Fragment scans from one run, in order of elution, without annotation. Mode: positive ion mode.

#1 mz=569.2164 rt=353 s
(569.2178,105)
(529.1948,175)
(528.1920,1000)
(334.1103,40)
(312.0762,98)
(311.0686,82)
(286.0610,61)
(230.9824,53)
(212.9718,44)

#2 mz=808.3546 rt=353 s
(449.1320,256)
(448.1288,1000)
(393.0691,169)
(392.0663,850)
(345.0164,42)
(336.0038,116)

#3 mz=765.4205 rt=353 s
(569.3196,118)
(568.3167,610)
(508.2708,181)
(507.2641,236)
(448.1290,826)
(392.0664,1000)
(341.0793,192)
(336.0038,132)
(325.0596,152)
(324.0770,156)
(312.0764,696)
(311.0687,535)
(310.0600,143)
(288.0522,117)
(287.0432,208)
(286.0611,563)
(230.9825,373)
(212.9718,326)

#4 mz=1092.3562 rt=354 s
(449.1315,106)
(448.1284,1000)
(393.0688,90)
(392.0660,953)
(374.0557,48)
(345.0162,69)
(336.0035,163)

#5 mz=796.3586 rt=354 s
(600.2569,147)
(599.2539,526)
(581.2434,129)
(516.1680,223)
(455.1383,132)
(449.1320,146)
(448.1288,889)
(432.0975,101)
(402.0991,57)
(393.0697,119)
(392.0675,1000)
(391.0710,658)
(378.1360,307)
(376.1202,81)
(363.0751,90)
(336.0045,139)
(335.0084,206)
(307.0136,335)

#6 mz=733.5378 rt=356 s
(319.3036,208)
(318.3002,1000)
(300.2897,182)
(282.2792,150)
(60.0447,538)

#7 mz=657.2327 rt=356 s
(657.2358,51)
(460.1291,60)
(449.1323,136)
(448.1291,1000)
(393.0692,100)
(392.0665,936)
(345.0166,47)
(336.0039,119)

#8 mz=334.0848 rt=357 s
(334.0844,395)
(311.0689,189)
(294.0613,89)
(293.9935,50)
(293.0583,1000)
(289.0555,48)
(288.0530,590)
(271.0453,43)
(270.0424,595)
(252.0305,62)
(176.9846,40)
(164.1516,45)
(158.9740,86)
(150.0630,43)
(149.0599,56)
(109.1013,55)

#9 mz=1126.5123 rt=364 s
(767.3519,238)
(606.3047,151)
(605.3010,948)
(448.1289,820)
(408.1955,450)
(392.0664,1000)
(376.1931,113)
(365.0554,172)
(343.0712,140)
(336.0037,139)
(335.1663,640)
(334.1588,562)
(325.0606,391)
(313.0606,534)
(311.0423,122)
(310.0608,155)
(230.9825,155)
(212.9717,133)

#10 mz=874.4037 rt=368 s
(678.3021,52)
(677.2996,174)
(569.2180,116)
(529.1950,195)
(528.1920,1000)

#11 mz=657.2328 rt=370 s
(657.2358,51)
(460.1293,62)
(449.1323,135)
(448.1291,1000)
(393.0693,94)
(392.0666,922)
(345.0167,51)
(336.0041,123)

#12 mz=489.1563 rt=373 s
(449.1319,118)
(448.1289,806)
(393.0693,113)
(392.0663,1000)
(374.0558,51)
(345.0166,88)
(336.0039,192)

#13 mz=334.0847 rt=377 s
(334.0848,403)
(315.2267,45)
(311.0690,214)
(294.0610,83)
(293.0584,1000)
(289.0553,48)
(288.0532,603)
(285.2984,48)
(271.0454,43)
(270.0425,585)
(252.0308,65)
(205.1201,89)
(173.1327,83)
(158.9740,80)

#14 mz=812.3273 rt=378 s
(616.2266,42)
(615.2230,158)
(461.1369,47)
(449.1329,191)
(448.1292,1000)
(420.0924,42)
(419.0896,285)
(405.0737,70)
(393.0700,106)
(392.0667,710)
(336.0040,99)

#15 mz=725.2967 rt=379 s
(665.3989,43)
(664.3962,108)
(569.2180,124)
(529.1954,191)
(528.1921,1000)
(377.2192,90)
(376.2158,95)
(354.2032,92)
(353.1999,116)
(337.1938,47)
(336.1927,372)
(335.1894,446)
(282.1458,60)
(281.1425,100)
(263.1317,50)

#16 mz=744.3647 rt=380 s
(529.2488,56)
(449.1322,158)
(448.1291,1000)
(393.0695,110)
(392.0666,889)
(345.0166,47)
(336.0039,127)
(332.1433,117)

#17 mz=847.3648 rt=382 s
(650.2632,57)
(606.2390,76)
(476.1239,237)
(449.1330,171)
(448.1290,957)
(432.0972,133)
(412.2174,68)
(411.2141,470)
(393.0692,121)
(392.0664,1000)
(374.0557,41)
(350.0555,43)
(345.0172,56)
(336.0038,152)
(271.1670,158)
(201.1639,74)
(175.1482,52)
(163.0366,50)

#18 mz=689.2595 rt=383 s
(493.1582,108)
(492.1555,708)
(462.1433,50)
(461.1359,107)
(460.1291,175)
(449.1321,136)
(448.1291,963)
(436.0926,160)
(406.0815,105)
(405.0732,140)
(404.0664,241)
(393.0693,117)
(392.0665,1000)
(374.0552,44)
(350.0190,82)
(348.0039,141)
(345.0161,58)
(336.0040,142)

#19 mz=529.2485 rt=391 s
(373.1697,221)
(333.1468,131)
(332.1432,1000)
(330.1272,109)
(328.1122,41)
(303.1041,60)
(289.0882,61)
(288.0526,42)
(284.1220,42)
(270.0427,42)
(165.9712,42)
(119.0856,195)
(90.9477,46)
(72.9371,45)
(55.9347,98)

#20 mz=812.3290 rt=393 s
(615.2233,149)
(449.1325,167)
(448.1290,1000)
(419.0894,227)
(405.0736,53)
(393.0698,94)
(392.0665,681)
(336.0040,95)

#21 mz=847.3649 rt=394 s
(650.2637,59)
(606.2398,74)
(477.1275,47)
(476.1239,249)
(449.1332,188)
(448.1290,1000)
(432.0975,141)
(393.0694,125)
(392.0665,949)
(345.0161,52)
(336.0038,152)
(201.1637,61)
(175.1481,50)

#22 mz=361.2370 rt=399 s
(361.2351,1000)
(343.2267,69)
(329.2111,92)
(311.2005,144)
(283.2056,75)
(189.1638,176)
(187.1482,73)
(177.0910,62)
(147.1169,69)
(145.1012,70)
(123.0441,113)
(121.1012,82)
(109.1012,209)
(107.0856,81)
(95.0855,84)
(95.0491,76)
(81.0699,67)
(69.0700,70)

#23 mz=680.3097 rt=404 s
(680.3093,469)
(637.2935,272)
(610.2650,189)
(609.2616,896)
(483.2070,91)
(466.1349,136)
(465.1321,1000)
(448.1283,92)
(447.1192,98)
(442.2046,98)
(440.1899,124)
(438.1444,241)
(421.1425,138)
(412.1569,390)
(364.0721,124)
(336.0767,102)
(288.0530,111)
(147.1170,91)

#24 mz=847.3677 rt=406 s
(650.2638,64)
(606.2386,95)
(476.1238,248)
(449.1330,196)
(448.1291,958)
(432.0978,130)
(393.0692,142)
(392.0664,1000)
(345.0164,55)
(336.0039,153)
(201.1640,88)
(175.1483,51)

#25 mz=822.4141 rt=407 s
(626.3090,121)
(625.3057,504)
(569.2187,125)
(529.1950,187)
(528.1921,1000)
(198.1126,48)

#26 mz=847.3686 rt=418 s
(650.2643,80)
(606.2387,128)
(487.1153,49)
(477.1272,51)
(476.1239,312)
(449.1336,193)
(448.1291,1000)
(432.0975,156)
(393.0690,108)
(392.0664,950)
(350.0557,45)
(345.0169,46)
(336.0040,126)
(229.1950,42)
(201.1638,118)
(175.1483,62)

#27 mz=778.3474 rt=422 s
(582.2466,162)
(581.2433,716)
(449.1323,148)
(448.1291,973)
(433.1013,54)
(432.0975,249)
(409.0812,68)
(393.0699,106)
(392.0674,1000)
(391.0712,970)
(363.0758,157)
(336.0049,136)
(335.0087,304)
(308.0166,43)
(307.0137,536)

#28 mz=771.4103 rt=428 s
(575.3088,140)
(574.3059,667)
(487.2247,43)
(449.1317,146)
(448.1288,1000)
(393.0690,107)
(392.0663,975)
(377.2009,127)
(352.1930,52)
(351.0997,65)
(345.0162,50)
(337.0854,41)
(336.0037,136)
(324.0766,46)
(281.0581,136)

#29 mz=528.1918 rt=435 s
(528.1921,89)
(510.4716,41)
(327.3088,61)
(307.2630,45)
(185.1732,593)
(184.1698,1000)
(127.1118,64)

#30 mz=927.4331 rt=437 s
(730.3266,86)
(569.2180,161)
(529.1950,159)
(528.1920,1000)

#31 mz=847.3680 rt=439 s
(650.2642,85)
(606.2387,125)
(487.1159,49)
(477.1272,51)
(476.1239,294)
(449.1332,183)
(448.1291,1000)
(432.0975,150)
(393.0691,104)
(392.0664,955)
(374.0561,40)
(350.0557,42)
(345.0166,56)
(336.0039,142)
(201.1639,108)
(175.1481,61)

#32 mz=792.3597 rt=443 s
(449.1319,160)
(448.1289,1000)
(393.0692,97)
(392.0664,831)
(336.0039,98)

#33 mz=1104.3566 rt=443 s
(1104.3562,610)
(753.1856,155)
(712.1600,447)
(462.1402,143)
(461.1367,998)
(460.1288,338)
(459.1212,287)
(449.1323,114)
(448.1289,813)
(445.1056,247)
(431.0891,215)
(406.0777,126)
(405.0737,1000)
(403.0566,175)
(392.0664,778)
(364.0474,205)
(210.1125,180)
(154.0499,350)

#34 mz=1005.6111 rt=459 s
(681.3135,240)
(680.3105,1000)
(662.3004,69)
(638.2963,62)
(637.2928,270)
(610.2643,194)
(609.2612,948)
(483.2067,70)
(466.1350,98)
(465.1318,705)
(448.1278,64)
(447.1191,59)
(442.2038,74)
(440.1888,96)
(438.1444,158)
(421.1420,93)
(412.1568,279)
(364.0715,84)

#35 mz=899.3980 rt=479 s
(899.3976,223)
(681.3135,196)
(680.3110,845)
(638.2960,78)
(637.2928,291)
(610.2643,234)
(609.2616,1000)
(483.2070,74)
(466.1353,115)
(465.1320,895)
(448.1274,84)
(442.2043,102)
(440.1889,112)
(438.1445,208)
(421.1425,121)
(412.1569,363)
(364.0716,94)
(236.0893,69)

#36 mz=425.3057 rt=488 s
(408.2981,99)
(407.2945,532)
(301.1795,112)
(283.1694,154)
(231.1380,130)
(189.0910,257)
(187.0753,86)
(125.1325,133)
(123.1168,93)
(109.1012,118)
(107.0856,119)
(95.0856,143)
(93.0700,96)
(83.0855,336)
(81.0699,157)
(69.0700,1000)
(57.0702,195)
(55.0546,85)

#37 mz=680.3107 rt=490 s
(680.3108,458)
(637.2932,306)
(610.2646,217)
(609.2614,966)
(483.2070,120)
(466.1351,130)
(465.1319,1000)
(448.1270,119)
(447.1188,141)
(442.2042,106)
(440.1896,136)
(438.1446,293)
(421.1421,168)
(412.1570,408)
(364.0718,156)
(336.0766,106)
(288.0531,95)
(270.0423,90)

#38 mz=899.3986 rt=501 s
(899.3966,151)
(681.3134,191)
(680.3105,846)
(637.2926,269)
(610.2641,218)
(609.2610,1000)
(485.2235,69)
(483.2063,87)
(466.1343,121)
(465.1317,896)
(448.1277,90)
(447.1183,86)
(442.2039,99)
(440.1886,117)
(438.1441,219)
(421.1419,123)
(412.1567,370)
(364.0717,114)

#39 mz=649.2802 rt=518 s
(649.2796,229)
(609.2567,209)
(608.2544,1000)
(509.3965,69)
(476.1241,66)
(432.0975,48)

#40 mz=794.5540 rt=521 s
(794.5533,460)
(598.4524,251)
(597.4490,1000)
(579.4384,43)
(320.2277,59)
(319.2243,521)
(220.0945,622)
(184.0735,70)

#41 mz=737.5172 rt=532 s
(737.5168,1000)
(311.2945,70)
(309.2786,24)
(306.2791,61)
(304.2636,36)
(199.0944,26)
(186.0777,66)
(185.0771,136)
(184.0735,468)
(124.9999,21)
(87.0441,20)
(86.0965,51)
(81.0700,20)

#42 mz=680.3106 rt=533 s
(680.3110,424)
(637.2929,285)
(610.2644,176)
(609.2614,882)
(483.2061,102)
(466.1349,121)
(465.1317,1000)
(448.1280,88)
(447.1191,130)
(442.2044,105)
(440.1890,141)
(438.1442,242)
(421.1420,157)
(412.1568,396)
(364.0714,136)
(336.0766,94)
(288.0526,92)
(270.0425,88)

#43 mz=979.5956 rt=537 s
(979.5950,1000)
(817.5429,48)
(700.3580,87)
(699.3547,427)
(538.3069,54)
(537.3035,339)
(421.1312,25)
(365.1051,50)
(347.0946,22)
(259.0787,17)
(203.0527,18)

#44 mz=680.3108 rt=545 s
(680.3109,436)
(637.2927,290)
(610.2645,199)
(609.2613,998)
(483.2061,101)
(466.1351,124)
(465.1318,1000)
(448.1276,107)
(447.1192,143)
(442.2045,105)
(440.1888,143)
(438.1444,250)
(421.1419,149)
(412.1569,405)
(364.0712,143)
(336.0768,101)
(288.0528,90)
(270.0423,99)

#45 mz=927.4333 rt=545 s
(730.3267,96)
(570.2206,44)
(569.2181,202)
(529.1951,176)
(528.1920,1000)

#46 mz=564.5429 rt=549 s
(564.5462,1000)
(366.3734,68)
(326.3055,123)
(309.3022,38)
(308.2948,448)
(300.2899,88)
(282.2792,308)
(183.1575,40)
(182.1541,866)
(125.0962,35)
(98.0601,41)
(62.0603,189)

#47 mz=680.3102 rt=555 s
(680.3109,433)
(637.2929,287)
(610.2641,213)
(609.2613,938)
(485.2224,94)
(483.2060,102)
(466.1346,149)
(465.1318,1000)
(448.1276,94)
(447.1193,127)
(442.2039,106)
(440.1894,126)
(438.1445,245)
(421.1425,145)
(412.1568,381)
(364.0717,133)
(336.0764,96)
(270.0424,95)

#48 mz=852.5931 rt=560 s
(852.5931,436)
(656.4935,256)
(655.4904,1000)
(375.2506,65)
(321.2418,42)
(319.2244,169)
(310.2825,65)
(309.2789,61)
(220.0945,479)
(200.1364,42)
(199.1329,109)
(95.0856,41)
(81.0699,41)

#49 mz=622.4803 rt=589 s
(622.4799,1000)
(342.2403,89)
(318.2121,46)
(317.2086,561)
(306.2792,24)
(95.0856,29)
(81.0699,26)

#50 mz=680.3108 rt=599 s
(680.3110,403)
(637.2935,269)
(610.2647,183)
(609.2615,877)
(485.2240,89)
(466.1350,139)
(465.1320,1000)
(453.1848,90)
(448.1287,92)
(447.1192,94)
(442.2037,104)
(440.1897,112)
(438.1447,229)
(421.1422,132)
(412.1572,348)
(364.0717,126)
(336.0767,91)
(270.0424,91)

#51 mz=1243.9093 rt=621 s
(634.4512,174)
(633.4479,1000)
(493.4014,268)

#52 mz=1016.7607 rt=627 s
(1016.7606,170)
(310.2822,113)
(309.2787,1000)
(277.2162,85)
(233.1901,76)
(147.0805,40)
(121.0648,46)
(89.0597,48)
(87.0441,45)

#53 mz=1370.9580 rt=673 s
(708.5099,110)
(665.4596,120)
(664.4562,526)
(663.4529,948)
(609.3964,56)
(608.3940,305)
(607.3908,603)
(553.3354,52)
(552.3318,304)
(551.3287,689)
(497.2726,53)
(496.2691,367)
(495.2657,1000)
(440.2063,106)
(439.2028,373)
(383.1401,111)

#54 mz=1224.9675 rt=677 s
(664.4566,54)
(663.4531,258)
(608.3944,53)
(607.3912,315)
(562.5188,44)
(552.3320,45)
(551.3290,277)
(496.2693,74)
(495.2658,509)
(439.2030,260)
(383.1405,115)
(324.2896,413)
(307.2839,86)
(306.2791,1000)
(300.2897,90)
(282.2791,213)

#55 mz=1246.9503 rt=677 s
(686.4380,49)
(685.4343,228)
(585.5043,177)
(584.5010,1000)

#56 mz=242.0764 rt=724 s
(242.0766,732)
(201.1207,79)
(200.2376,149)
(200.1179,653)
(199.1163,161)
(184.8893,107)
(174.9385,97)
(168.0576,61)
(106.9507,1000)
(57.0703,78)

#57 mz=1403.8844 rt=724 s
(1403.8844,1000)
(1124.6395,58)
(1123.6381,171)
(1079.7717,15)
(846.4146,41)
(845.4116,182)
(844.4012,28)
(843.3965,93)
(799.5315,21)
(683.3602,14)
(567.1892,53)
(527.1580,14)
(525.1421,14)
(521.3080,37)
(519.2928,37)
(509.1477,61)
(365.1053,17)
(347.0947,51)

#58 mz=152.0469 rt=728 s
(139.9881,44)
(138.9800,101)
(117.9593,258)
(115.9639,1000)
(111.0202,106)
(100.9568,43)
(98.9612,171)
(91.0085,562)
(88.0045,42)
(79.9967,166)
(78.9990,591)
(70.9913,171)
(69.9936,655)

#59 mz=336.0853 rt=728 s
(336.0853,347)
(314.0707,70)
(313.0693,528)
(295.0584,308)
(290.8761,112)
(290.0535,71)
(289.8792,57)
(280.0227,50)
(272.8656,111)
(271.8691,48)
(257.0066,71)
(238.9960,264)
(233.9907,123)
(232.8704,77)
(229.9594,1000)
(215.9801,58)
(211.0011,82)
(187.9853,69)

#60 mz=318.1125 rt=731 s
(318.1130,114)
(313.1072,43)
(295.0966,370)
(290.0913,270)
(278.1752,88)
(277.0864,84)
(273.0841,70)
(272.0807,1000)
(254.0699,124)

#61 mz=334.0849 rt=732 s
(334.0849,458)
(311.0690,216)
(294.0612,96)
(293.0583,1000)
(292.0620,42)
(289.0561,47)
(288.0530,627)
(287.0562,76)
(271.0453,47)
(270.0424,633)
(252.0310,68)
(176.9845,42)
(158.9739,88)

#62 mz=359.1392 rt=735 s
(318.1123,175)
(313.1073,55)
(296.1000,46)
(295.0966,417)
(290.0912,281)
(277.0858,115)
(273.0842,79)
(272.0808,1000)
(254.0699,124)
(236.0575,46)
(177.0885,46)

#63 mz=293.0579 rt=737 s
(293.0594,91)
(288.0530,115)
(275.0916,345)
(270.0422,98)
(258.0845,89)
(257.0810,1000)
(239.0704,66)
(231.1015,48)
(229.0864,228)
(213.0911,59)
(201.0912,68)
(84.9584,55)

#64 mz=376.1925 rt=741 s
(376.1926,183)
(336.1703,154)
(335.1665,1000)
(334.1574,105)
(333.1508,194)
(331.1342,53)

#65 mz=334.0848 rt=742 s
(334.0848,124)
(311.0688,241)
(294.0612,96)
(293.0582,1000)
(289.0557,60)
(288.0530,689)
(271.0451,55)
(270.0424,664)
(252.0310,65)
(158.9739,98)

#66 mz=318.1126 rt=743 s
(295.8685,138)
(295.0964,268)
(290.0913,250)
(278.0498,52)
(277.8602,72)
(277.0861,54)
(277.0482,51)
(276.8970,262)
(273.0841,64)
(272.8549,495)
(272.0807,1000)
(254.8444,220)
(254.0697,125)
(254.0321,47)
(253.8808,233)
(244.8600,172)
(215.9015,92)
(197.8911,85)

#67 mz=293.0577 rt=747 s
(293.0592,205)
(288.0530,302)
(275.0916,330)
(270.0424,261)
(258.0843,75)
(257.0809,1000)
(239.0702,65)
(231.1016,44)
(229.0862,215)
(213.0910,58)
(201.0912,68)
(176.9844,44)
(158.9740,68)

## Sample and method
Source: Alternaria
Instrument: Q Exactive
Preparation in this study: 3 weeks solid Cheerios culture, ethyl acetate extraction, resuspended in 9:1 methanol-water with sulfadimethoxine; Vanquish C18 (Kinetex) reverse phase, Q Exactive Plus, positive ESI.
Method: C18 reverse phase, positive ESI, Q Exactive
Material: fungal culture extract
Extract: ethyl acetate
Time: 3 weeks
Title: Chemical and Genetic Fungal Diversity
